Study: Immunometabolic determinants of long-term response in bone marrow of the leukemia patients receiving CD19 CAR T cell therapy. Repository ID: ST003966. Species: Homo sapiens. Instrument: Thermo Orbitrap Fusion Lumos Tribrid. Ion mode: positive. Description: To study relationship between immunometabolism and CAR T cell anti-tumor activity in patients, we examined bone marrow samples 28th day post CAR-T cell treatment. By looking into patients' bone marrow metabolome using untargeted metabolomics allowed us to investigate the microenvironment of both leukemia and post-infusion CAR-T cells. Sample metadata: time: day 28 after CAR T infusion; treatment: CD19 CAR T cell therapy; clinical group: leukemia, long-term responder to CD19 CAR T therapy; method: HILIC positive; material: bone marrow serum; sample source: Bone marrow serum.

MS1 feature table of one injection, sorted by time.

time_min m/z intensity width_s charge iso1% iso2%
0.99 440.410 1.3e6 2 - - -
0.99 89.060 1.2e6 4 - - -
0.99 126.136 9.2e5 58 - - -
1.00 91.054 1.7e6 2 - - -
1.00 255.232 1.1e6 2 - - -
1.00 253.021 9.0e5 3 - - -
1.00 285.123 8.1e5 2 - - -
1.01 369.264 1.5e6 2 - - -
1.01 255.113 1.4e6 2 - - -
1.01 301.118 1.4e6 2 - - -
1.01 271.144 1.2e6 2 - - -
1.01 266.166 8.5e5 4 - - -
1.01 484.349 7.7e5 2 - - -
1.01 280.137 6.4e5 3 - - -
1.01 115.054 6.1e5 3 - - -
1.01 121.065 5.6e5 2 - - -
1.02 551.467 1.5e6 2 - - -
1.02 419.388 8.2e5 2 - - -
1.02 114.091 8.1e5 2 - - -
1.02 541.463 7.2e5 2 - - -
1.03 193.159 1.7e6 2 - - -
1.03 477.394 1.6e6 2 - - -
1.03 171.138 1.5e6 3 - - -
1.03 123.117 1.4e6 2 - - -
1.03 549.451 1.3e6 2 - - -
1.03 149.133 1.0e6 2 - - -
1.03 123.080 9.1e5 3 - - -
1.03 139.112 9.0e5 2 - - -
1.03 354.272 8.8e5 3 - - -
1.03 528.374 8.8e5 2 - - -
1.03 195.138 8.6e5 2 - - -
1.03 262.144 8.5e5 3 - - -
1.03 93.070 8.0e5 2 - - -
1.03 460.204 6.0e5 2 - - -
1.04 121.101 1.7e6 3 - - -
1.04 133.101 1.7e6 2 - - -
1.04 80.049 1.4e6 3 - - -
1.04 445.178 1.2e6 3 - - -
1.05 754.538 1.4e6 4 - - -
1.05 86.954 1.1e6 3 - - -
1.07 104.524 1.3e6 3 - - -
1.08 234.685 9.0e5 5 - - -
1.09 731.605 1.8e6 9 1 46 -
1.13 240.180 1.4e6 8 - - -
1.13 586.274 1.3e6 5 - - -
1.13 279.232 1.2e6 4 - - -
1.13 281.248 1.0e6 4 - - -
1.14 227.082 4.5e5 5 - - -
1.14 223.155 2.8e5 5 - - -
1.15 427.361 9.1e5 8 - - -
1.15 428.374 6.7e5 9 - - -
1.15 796.583 4.6e5 3 - - -
1.15 755.542 3.4e5 4 - - -
1.16 137.071 1.0e6 6 - - -
1.16 673.527 7.6e5 9 - - -
1.16 792.591 6.6e5 3 - - -
1.16 238.190 4.2e5 7 - - -
1.16 199.001 4.1e5 8 - - -
1.16 770.603 4.0e5 5 - - -
1.16 759.632 3.6e5 4 - - -
1.16 84.398 2.4e5 3 - - -
1.17 386.275 9.3e5 6 - - -
1.17 400.291 7.2e5 4 - - -
1.17 430.301 6.6e5 5 - - -
1.17 444.317 6.1e5 6 - - -
1.17 325.222 4.5e5 5 - - -
1.17 474.327 4.3e5 4 - - -
1.17 768.553 4.2e5 4 - - -
1.17 87.064 4.1e5 3 - - -
1.18 124.087 1.3e6 7 - - -
1.18 342.248 9.2e5 4 - - -
1.18 767.577 5.9e5 4 - - -
1.18 731.542 4.7e5 5 - - -
1.18 284.207 4.4e5 6 - - -
1.18 690.562 4.0e5 8 - - -
1.19 570.355 1.8e6 5 1 50 -
1.19 267.180 5.1e5 5 - - -
1.19 727.575 5.1e5 5 - - -
1.19 253.165 3.4e5 14 - - -
1.19 504.344 3.3e5 4 - - -
1.20 424.342 1.9e6 6 1 23 -
1.20 130.159 1.0e6 9 - - -
1.20 548.370 6.6e5 5 - - -
1.20 674.531 3.9e5 4 - - -
1.21 398.327 1.4e6 5 1 23 -
1.21 97.076 6.9e5 6 - - -
1.21 125.000 6.6e5 6 - - -
1.21 372.311 6.4e5 5 - - -
1.21 80.131 5.7e5 36 - - -
1.21 247.167 5.6e5 7 - - -
1.21 311.206 3.4e5 3 - - -
1.22 102.128 1.4e6 5 - - -
1.22 167.086 1.4e6 5 - - -
1.22 508.376 1.4e6 3 - - -
1.22 542.323 1.3e6 3 - - -
1.22 478.329 1.1e6 3 - - -
1.22 98.984 9.6e5 6 - - -
1.22 482.324 8.7e5 4 - - -
1.22 328.233 8.2e5 6 - - -
1.22 104.107 7.8e5 5 - - -
